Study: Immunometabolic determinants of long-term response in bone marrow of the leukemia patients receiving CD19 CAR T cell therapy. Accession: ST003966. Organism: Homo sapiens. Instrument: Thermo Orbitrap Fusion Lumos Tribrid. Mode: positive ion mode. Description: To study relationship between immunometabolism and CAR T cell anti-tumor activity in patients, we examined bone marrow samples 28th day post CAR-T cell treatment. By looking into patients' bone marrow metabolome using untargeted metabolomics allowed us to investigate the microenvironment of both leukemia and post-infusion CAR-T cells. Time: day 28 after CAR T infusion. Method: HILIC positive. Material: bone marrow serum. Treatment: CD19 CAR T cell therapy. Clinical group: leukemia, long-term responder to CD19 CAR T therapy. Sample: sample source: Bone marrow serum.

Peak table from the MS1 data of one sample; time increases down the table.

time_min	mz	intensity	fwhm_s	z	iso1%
5.35	81.0447	9.3e5	16	-	-
5.35	312.1307	8.6e5	7	-	-
5.35	502.2924	5.1e5	49	-	-
5.35	141.0659	5.1e5	10	-	-
5.35	180.0881	4.4e5	6	-	-
5.35	178.1227	2.5e5	19	-	-
5.35	137.1073	2.5e5	23	-	-
5.35	302.1965	2.5e5	10	-	-
5.36	416.3009	5.7e5	3	-	-
5.36	101.1073	5.5e5	19	-	-
5.36	210.1601	4.1e5	14	-	-
5.36	158.1288	3.2e5	11	-	-
5.36	414.3215	2.8e5	8	-	-
5.36	149.0710	2.3e5	7	-	-
5.36	507.3637	2.2e5	5	-	-
5.36	313.2206	2.2e5	7	-	-
5.36	494.3594	2.1e5	3	-	-
5.37	114.0662	1.2e6	7	-	-
5.37	118.1226	6.1e5	12	-	-
5.37	170.1288	4.5e5	9	-	-
5.37	479.2961	4.5e5	10	-	-
5.37	196.1444	4.2e5	42	-	-
5.37	444.3801	2.7e5	6	-	-
5.37	236.1759	2.2e5	8	-	-
5.37	189.1135	1.9e5	9	-	-
5.38	302.2150	1.6e6	3	1	20
5.38	328.2483	1.4e6	7	1	21
5.38	120.0808	1.3e6	4	1	12
5.38	412.3058	3.9e5	6	-	-
5.38	619.4804	2.4e5	3	-	-
5.39	343.2953	2.4e5	9	-	-
5.39	121.0648	1.9e5	5	-	-
5.40	158.1539	1.6e6	10	1	11
5.40	478.2927	1.6e6	18	-	-
5.40	187.0979	4.8e5	9	-	-
5.40	388.3055	4.2e5	6	-	-
5.40	592.4698	3.8e5	3	-	-
5.40	455.2964	3.5e5	12	-	-
5.40	240.2323	2.1e5	7	-	-
5.40	137.0709	1.9e5	3	-	-
5.41	464.3369	1.5e6	3	1	25
5.41	98.9842	1.1e6	5	-	-
5.41	130.0651	6.8e5	7	-	-
5.41	602.3470	5.7e5	3	-	-
5.41	552.4014	4.9e5	3	-	-
5.41	300.2001	3.4e5	4	-	-
5.41	182.1653	2.6e5	7	-	-
5.41	318.2538	2.6e5	5	-	-
5.41	279.1699	2.4e5	4	-	-
5.42	550.3864	1.9e6	3	1	25
5.42	124.9998	8.1e5	5	-	-
5.42	572.3700	6.2e5	3	-	-
5.42	289.2207	5.8e5	4	-	-
5.42	86.0964	5.7e5	13	-	-
5.42	118.0862	3.9e5	10	-	-
5.42	100.0505	3.2e5	3	-	-
5.42	458.2959	2.9e5	7	-	-
5.42	115.0866	2.9e5	8	-	-
5.42	165.1386	2.5e5	6	-	-
5.42	152.0473	2.4e5	5	-	-
5.43	570.3537	9.5e5	4	1	42
5.43	338.2325	7.2e5	6	-	-
5.43	538.3867	3.9e5	3	-	-
5.43	172.0870	3.3e5	7	-	-
5.44	548.3691	1.4e6	3	1	33
5.45	582.4240	1.9e6	3	1	29
5.45	131.0920	3.8e5	3	-	-
5.46	580.4085	1.1e6	4	-	-
5.46	450.3215	8.4e5	5	1	29
5.46	506.3601	7.0e5	2	-	-
5.46	302.2328	6.2e5	8	-	-
5.46	181.0284	3.7e5	5	-	-
5.47	194.1176	9.4e5	5	-	-
5.48	124.3352	3.9e5	6	-	-
5.49	508.3403	1.2e6	4	1	47
5.49	124.3375	8.8e5	3	-	-
5.50	94.0651	9.4e5	2	-	-
5.50	219.0571	9.0e5	22	-	-
5.50	281.1050	8.5e5	7	-	-
5.52	480.3083	1.4e6	2	-	-
5.52	516.3063	6.6e5	2	-	-
5.52	242.2229	6.6e5	9	1	12
5.52	118.0651	6.3e5	5	-	-
5.52	100.0505	5.3e5	3	-	-
5.52	210.1601	4.7e5	12	-	-
5.52	416.3371	4.6e5	2	-	-
5.52	177.1387	3.7e5	15	-	-
5.53	339.2892	5.7e5	2	-	-
5.53	414.3214	3.6e5	3	-	-
5.53	492.3083	3.4e5	2	-	-
5.53	352.1656	3.2e5	2	-	-
5.53	239.1490	3.0e5	18	-	-
5.53	217.1047	2.6e5	16	-	-
5.53	152.0473	2.6e5	17	-	-
5.54	94.0651	2.0e6	3	-	-
5.54	159.0764	1.8e6	9	1	7
5.54	337.2738	1.2e6	2	-	-
5.54	118.1226	9.9e5	3	-	-
5.54	490.2907	7.7e5	2	-	-
5.54	278.1387	7.4e5	16	-	-
